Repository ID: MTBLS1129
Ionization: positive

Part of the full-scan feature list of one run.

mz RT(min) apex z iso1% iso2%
578.872 4.13 5.1e4 3 67 -
692.028 4.13 5.0e4 1 44 -
859.285 4.13 4.9e4 2 58 -
848.274 4.13 4.5e4 2 62 -
692.227 4.13 4.2e4 1 43 -
579.531 4.13 4.1e4 3 116 -
580.035 4.13 3.7e4 - - -
860.523 4.13 3.4e4 2 56 -
690.834 4.13 3.4e4 - - -
691.828 4.13 3.3e4 1 46 -
691.439 4.13 3.3e4 - - -
580.520 4.13 3.3e4 1 24 -
849.520 4.13 3.2e4 2 57 -
578.703 4.13 3.1e4 3 164 -
587.035 4.13 6.4e4 - - -
699.843 4.13 5.8e4 - - -
700.042 4.13 5.4e4 - - -
870.288 4.13 4.3e4 2 61 -
700.832 4.13 4.3e4 1 44 -
870.542 4.13 4.2e4 - - -
586.866 4.13 3.9e4 3 144 -
701.034 4.13 3.8e4 - - -
586.043 4.13 3.7e4 3 137 -
587.367 4.13 3.2e4 - - -
587.858 4.13 3.2e4 3 60 -
871.532 4.13 3.0e4 2 60 -
699.640 4.13 3.0e4 - - -
700.634 4.13 2.9e4 1 44 -
594.371 4.14 6.5e4 3 60 -
593.547 4.14 6.1e4 3 57 -
593.712 4.14 5.7e4 - - -
586.206 4.14 5.6e4 3 74 -
708.649 4.14 5.2e4 - - -
708.846 4.14 4.9e4 - - -
594.205 4.14 4.7e4 3 116 -
709.639 4.14 3.9e4 - - -
709.838 4.14 3.8e4 1 48 -
595.198 4.14 3.8e4 - - -
881.296 4.14 3.8e4 2 64 -
709.048 4.14 3.3e4 - - -
700.244 4.14 3.0e4 - - -
709.439 4.14 3.0e4 1 42 -
601.708 4.14 6.0e4 3 61 -
600.883 4.14 5.5e4 3 68 -
717.654 4.14 4.7e4 - - -
717.450 4.14 4.5e4 - - -
892.304 4.14 3.9e4 2 60 -
892.556 4.14 3.9e4 - - -
718.444 4.14 3.6e4 - - -
600.714 4.14 3.4e4 3 165 -
718.642 4.14 3.4e4 1 41 -
717.852 4.14 3.1e4 - - -
609.046 4.15 6.0e4 - - -
608.220 4.15 5.4e4 3 75 -
601.542 4.15 4.1e4 3 131 -
726.256 4.15 4.1e4 - - -
726.456 4.15 3.8e4 - - -
608.879 4.15 3.5e4 3 160 -
727.248 4.15 3.4e4 - - -
727.447 4.15 3.3e4 1 42 -
615.557 4.15 5.7e4 3 58 -
615.726 4.15 5.0e4 - - -
903.561 4.15 3.5e4 - - -
735.061 4.15 3.5e4 - - -
608.056 4.15 3.3e4 3 150 -
903.313 4.15 3.3e4 2 75 -
617.212 4.15 3.2e4 2 38 -
609.379 4.15 3.0e4 3 83 -
914.316 4.15 3.0e4 2 69 -
736.053 4.15 2.9e4 - - -
736.254 4.15 2.9e4 - - -
623.720 4.16 5.2e4 3 60 -
622.898 4.16 4.5e4 3 81 -
616.217 4.16 3.8e4 3 132 -
735.262 4.16 3.4e4 - - -
622.727 4.16 3.1e4 3 159 -
744.068 4.16 3.0e4 - - -
630.234 4.16 5.0e4 3 68 -
616.382 4.16 4.5e4 3 88 -
743.867 4.16 3.2e4 - - -
630.892 4.16 2.8e4 3 145 -
631.056 4.17 4.1e4 3 62 -
637.738 4.17 3.7e4 - - -
637.571 4.17 3.5e4 2 49 -
771.078 4.17 3.3e4 1 36 -
638.397 4.17 3.7e4 3 75 -
645.734 4.17 3.0e4 3 72 -
644.908 4.17 2.8e4 3 80 -
246.244 4.27 1.4e5 - - -
435.167 4.28 5.9e4 1 18 49
261.110 4.40 1.2e5 1 11 1
214.920 4.51 8.3e5 1 0 -
84.960 4.51 7.3e5 - - -
298.045 4.51 3.3e4 - - -
158.154 4.66 7.5e4 1 8 -
292.153 4.73 4.1e4 1 14 -
97.992 4.87 5.1e4 - - -
274.276 4.90 4.8e5 1 14 1
299.183 4.90 3.0e4 1 12 2
230.246 4.93 3.8e4 1 14 -
230.249 4.93 3.5e4 1 15 -
290.268 4.97 4.2e4 1 16 -
214.920 5.01 8.4e5 - - -
84.960 5.01 6.9e5 - - -
125.987 5.02 1.8e5 1 3 -
288.291 5.09 3.7e4 1 15 -
242.285 5.13 1.7e5 1 13 -
416.350 5.13 1.4e5 1 22 3
417.353 5.14 3.2e4 1 14 -
254.246 5.16 4.3e4 1 16 -
280.263 5.33 3.8e4 1 16 -
387.322 5.34 6.7e4 1 18 3
346.197 5.44 3.7e4 1 17 2
429.368 5.44 3.4e4 1 22 -
459.245 5.45 8.3e5 1 19 2
475.221 5.45 1.7e5 1 18 7
459.465 5.45 4.1e4 - - -
413.337 5.49 1.0e5 1 21 3
214.920 5.51 7.6e5 1 4 -
84.961 5.51 6.3e5 - - -
302.305 5.52 4.2e4 1 18 2
359.239 5.61 5.6e4 1 15 3
354.284 5.62 8.8e4 1 15 2
337.105 5.63 6.4e4 1 15 2
282.281 5.73 1.8e6 1 15 -
300.292 5.73 1.6e5 1 16 2
322.270 5.73 6.3e4 1 17 2
284.292 5.73 4.5e4 1 11 -
282.583 5.73 3.4e4 1 7 -
252.269 5.73 3.4e4 1 16 2
372.309 5.83 6.1e4 1 18 -
299.219 5.84 5.1e4 1 14 3
302.305 5.89 5.5e4 1 17 -
544.339 5.92 3.5e4 1 26 -
398.326 5.99 3.7e4 1 21 6
502.293 6.00 6.9e4 1 21 6
214.920 6.01 8.0e5 1 4 -
84.961 6.01 6.9e5 - - -
541.241 6.01 3.0e4 - - -
544.342 6.02 4.2e5 1 22 3
520.341 6.02 2.1e5 1 20 3
104.107 6.02 7.1e4 1 4 -
291.646 6.02 6.2e4 2 28 -
566.320 6.02 3.6e4 1 24 -
279.647 6.03 2.8e4 - - -
448.343 6.12 4.6e4 1 25 4
424.342 6.14 1.3e5 1 22 -
279.233 6.16 3.6e4 1 17 -
496.339 6.17 1.3e5 1 19 -
495.341 6.20 3.9e4 2 54 -
928.619 6.21 8.8e4 1 41 10
473.327 6.21 7.7e4 2 51 -
480.309 6.21 3.5e4 1 21 3
884.590 6.22 2.7e5 1 41 9
451.312 6.22 9.8e4 2 46 -
889.545 6.22 3.7e4 1 41 10
442.800 6.22 3.6e4 2 47 -
453.792 6.23 3.3e4 1 15 -
431.777 6.23 3.0e4 2 47 -
840.568 6.24 6.5e5 1 42 9
845.523 6.24 9.4e4 1 40 8
429.301 6.24 4.8e4 2 43 -
420.788 6.24 2.9e4 2 45 -
303.231 6.24 8.3e4 1 18 -
796.542 6.25 1.2e6 1 38 9
801.498 6.25 2.1e5 1 36 8
796.825 6.25 4.9e4 1 8 -
752.515 6.26 2.0e6 1 31 7
757.471 6.26 3.5e5 1 34 7
752.796 6.26 7.3e4 1 12 -
773.444 6.26 3.5e4 1 31 12
735.487 6.26 3.0e4 - - -
269.210 6.27 5.9e4 1 12 -
313.236 6.27 2.6e5 1 12 1
708.493 6.28 2.2e6 1 38 7
713.447 6.28 5.0e5 1 28 6
708.760 6.28 1.1e5 1 18 1
357.260 6.28 4.8e4 1 17 -
691.462 6.28 4.7e4 - - -
729.418 6.28 4.7e4 1 29 11
708.972 6.28 3.4e4 1 4 -
454.291 6.28 6.9e4 1 16 3
669.418 6.29 5.0e5 1 26 5
664.725 6.29 1.3e5 1 20 -
647.435 6.29 6.3e4 - - -
685.390 6.29 5.1e4 1 28 10
664.931 6.29 4.4e4 - - -
664.467 6.30 2.6e6 1 37 6
496.339 6.31 2.0e6 1 19 2
518.322 6.31 2.1e5 1 19 3
496.567 6.31 9.4e4 1 14 -
603.409 6.31 7.6e4 - - -
104.106 6.31 7.1e4 1 5 -
580.292 6.31 6.9e4 - - -
496.743 6.31 2.9e4 - - -
620.437 6.32 2.7e6 1 31 5
625.391 6.32 5.1e5 1 27 4
267.648 6.32 2.1e5 2 22 -
620.690 6.32 1.4e5 1 13 -
641.366 6.32 5.3e4 1 27 10
620.889 6.32 4.5e4 1 9 -
576.409 6.33 2.6e6 1 29 4
581.367 6.33 5.3e5 1 25 3
576.655 6.33 1.3e5 1 13 -
559.384 6.33 8.8e4 - - -
576.846 6.33 4.0e4 1 11 -
597.340 6.34 4.9e4 1 27 9
522.355 6.34 3.2e4 1 21 -
560.404 6.34 2.9e4 - - -
532.387 6.35 2.2e6 1 23 3
532.618 6.35 9.5e4 1 15 -
532.803 6.35 2.9e4 1 7 -
537.342 6.35 5.4e5 1 24 3
515.359 6.35 9.4e4 - - -
553.312 6.35 3.9e4 1 24 10
471.330 6.36 9.0e4 - - -
488.357 6.37 1.1e6 1 19 2
493.315 6.37 6.5e5 1 22 3
402.358 6.37 9.7e4 1 20 3
488.583 6.37 5.0e4 1 6 -
427.306 6.37 8.4e4 - - -
449.289 6.38 4.9e5 1 18 2
421.233 6.38 3.0e4 1 17 -
444.332 6.38 3.5e5 1 19 2
383.278 6.38 3.9e4 - - -
400.341 6.39 5.2e5 1 19 -
405.261 6.39 3.9e5 1 17 2
361.235 6.39 1.7e5 1 16 2
332.332 6.39 4.9e4 1 21 3
480.310 6.45 1.6e5 1 19 -
522.355 6.47 5.1e5 1 21 3
544.337 6.47 7.0e4 1 22 4
280.657 6.47 5.7e4 2 29 -
438.297 6.48 3.4e5 1 17 -
482.362 6.48 1.8e5 1 21 3
104.106 6.48 7.3e4 - - -
426.359 6.49 5.1e5 1 21 2
214.920 6.51 8.3e5 1 4 -
84.960 6.51 6.9e5 - - -
480.327 6.52 7.9e4 - - -
383.206 6.55 1.4e5 1 15 2
464.315 6.63 1.5e5 1 19 -
508.378 6.63 1.2e5 1 22 3
358.368 6.65 8.0e4 1 19 5
368.352 6.68 3.0e4 - - -
371.276 6.70 4.9e4 1 19 3
327.252 6.71 4.6e5 1 13 1
283.223 6.71 1.0e5 1 13 2
305.269 6.71 3.2e4 1 16 10
464.315 6.72 1.6e5 1 19 10
430.387 6.87 4.4e4 1 23 3
428.373 6.88 2.2e5 1 21 -
524.373 6.91 4.1e4 1 23 4
454.389 6.92 6.1e4 1 24 4
214.920 7.01 7.8e5 - - -
84.960 7.01 6.5e5 - - -
425.215 7.02 1.1e5 1 16 -
341.304 7.03 3.1e4 1 20 -
482.326 7.03 6.1e5 1 18 2
504.307 7.03 6.8e4 1 19 -
464.314 7.03 3.7e4 1 21 3
546.353 7.05 2.4e5 1 20 3
524.372 7.06 1.3e6 1 19 2
524.607 7.06 5.2e4 1 6 -
104.106 7.06 8.5e4 1 5 -
608.324 7.06 2.8e4 1 27 -
526.314 7.21 4.1e4 1 22 4
466.330 7.23 5.2e5 1 19 7
488.309 7.24 4.2e4 1 24 -
510.391 7.26 1.3e5 1 22 3
492.345 7.32 5.0e4 - - -
367.194 7.46 4.1e4 1 17 -
329.248 7.47 1.1e5 1 18 2
214.920 7.51 7.4e5 - - -
84.960 7.51 5.8e5 - - -
735.398 7.56 7.4e5 1 34 11
719.427 7.56 3.8e6 1 63 12
742.501 7.56 6.1e5 1 36 7
714.469 7.56 5.4e5 1 38 7
473.193 7.56 3.7e5 1 19 3
719.696 7.56 2.4e5 1 27 3
307.130 7.56 1.1e5 1 13 -
719.910 7.56 8.9e4 1 25 -
719.804 7.56 8.5e4 - - -
720.042 7.56 5.7e4 1 58 -
741.403 7.58 4.6e4 - - -
343.195 7.58 1.4e5 1 17 2
305.248 7.59 1.5e6 1 16 1
717.409 7.59 4.4e5 1 33 -
703.573 7.59 1.7e5 1 30 9
287.239 7.59 1.3e5 - - -
361.166 7.59 1.3e5 1 20 34
269.227 7.59 4.5e4 - - -
733.381 7.59 2.9e4 1 39 -
305.562 7.59 2.8e4 - - -
349.211 7.59 7.1e4 1 17 2
313.272 7.62 4.5e4 1 18 -
368.426 7.65 6.1e4 1 22 3
331.264 7.66 1.4e5 1 19 2
263.237 7.69 1.8e5 1 15 -
725.554 7.69 2.4e5 - - -
337.168 7.69 1.2e5 1 16 34
778.534 7.69 1.1e5 1 36 -
752.521 7.69 1.1e5 1 34 20
808.581 7.69 7.7e4 1 35 -
805.553 7.69 4.4e4 - - -
245.224 7.69 4.4e4 1 18 -
313.273 7.74 1.3e5 1 17 3
282.222 7.80 7.8e4 1 18 2
339.290 7.83 3.8e4 1 20 -
307.263 7.85 5.2e4 1 19 -
90.507 7.85 3.2e4 - - -
363.182 7.85 2.9e4 1 19 36
730.539 7.87 6.2e4 - - -
139.987 7.90 9.9e4 - - -
141.984 7.90 3.4e4 1 16 -
676.546 8.00 4.6e4 - - -
675.542 8.01 1.5e5 - - -
196.171 8.02 2.1e5 1 11 -
697.525 8.02 1.8e5 1 33 6
333.280 8.02 7.1e4 1 17 2
198.185 8.02 6.4e4 1 12 -
389.197 8.02 3.9e4 1 21 35
377.242 8.02 3.4e4 1 19 3
406.329 8.03 1.2e5 1 21 3
756.551 8.03 1.0e5 1 34 -
338.342 8.03 8.1e4 1 20 3
760.583 8.04 1.1e5 1 35 -
786.599 8.04 3.8e4 1 33 -
488.358 8.04 3.4e4 - - -
758.566 8.05 3.7e4 - - -
701.558 8.12 5.3e4 1 39 -
537.340 8.14 3.5e4 1 26 5
782.567 8.15 3.9e5 1 35 -
725.554 8.15 3.3e5 1 24 6
804.549 8.15 2.8e5 1 37 -
778.534 8.15 2.3e5 1 36 -
723.539 8.15 1.7e5 1 37 -
808.582 8.15 1.6e5 - - -
832.579 8.15 1.3e5 1 35 17
752.521 8.15 1.3e5 1 31 25
810.596 8.15 1.2e5 1 31 -
780.549 8.15 1.0e5 1 29 -
806.564 8.15 1.0e5 1 28 -
828.550 8.15 9.2e4 1 40 -
581.366 8.15 3.0e4 1 25 5
830.566 8.15 1.1e5 1 37 -
493.312 8.15 4.2e4 1 22 4
310.309 8.22 3.8e4 1 18 -
284.295 8.23 3.2e4 1 19 -
473.300 8.23 3.6e4 1 21 4
809.587 8.28 5.9e4 - - -
663.454 8.47 3.2e4 - - -
644.508 8.50 2.9e4 1 34 6
605.440 8.52 3.4e4 1 28 -
600.483 8.52 2.9e4 1 31 6
561.412 8.52 3.7e4 1 31 5
708.508 8.52 2.9e4 - - -
517.387 8.53 2.8e4 1 27 5
413.266 8.60 4.6e5 1 19 2
391.283 8.60 7.3e4 1 21 6
780.551 8.66 4.9e4 1 40 -
806.564 8.67 4.2e4 1 35 -
758.568 8.68 7.1e4 - - -
784.582 8.72 6.6e4 1 36 -
732.554 8.72 4.3e4 1 35 -
338.342 8.75 2.9e5 1 18 2
520.509 8.91 2.9e4 1 31 6
304.303 9.00 3.3e4 - - -
759.571 9.02 2.8e4 - - -
553.388 9.56 1.2e5 1 27 6
531.407 9.56 5.3e4 1 30 8
124.088 10.53 2.6e5 - - -
102.128 10.57 6.1e4 1 5 -
144.984 10.58 1.8e6 1 4 50
103.956 10.58 1.1e6 1 1 40
493.312 10.58 7.6e4 1 23 4
537.341 10.58 7.2e4 1 23 -
449.289 10.58 6.1e4 1 22 3
581.366 10.58 5.9e4 1 27 -
405.260 10.58 4.5e4 1 20 -
147.103 10.58 4.2e4 - - -
413.266 10.58 3.6e4 1 22 -
625.391 10.59 4.3e4 1 27 -
226.952 10.59 3.8e4 - - -
850.555 10.59 5.9e5 1 38 9
876.569 10.59 3.7e5 1 35 -
848.541 10.59 1.4e5 1 36 -
824.556 10.59 1.1e5 1 33 -
247.167 10.59 8.9e4 - - -
793.551 10.59 8.6e4 - - -
874.552 10.59 4.6e4 - - -
430.914 10.59 4.1e4 - - -
261.130 10.59 3.2e4 - - -
782.565 10.60 1.9e6 1 45 -
808.582 10.60 1.6e6 1 38 -
725.554 10.60 1.3e6 1 37 8
780.551 10.60 7.8e5 1 37 -
139.988 10.60 3.3e5 1 4 37
832.578 10.60 1.8e5 1 35 -
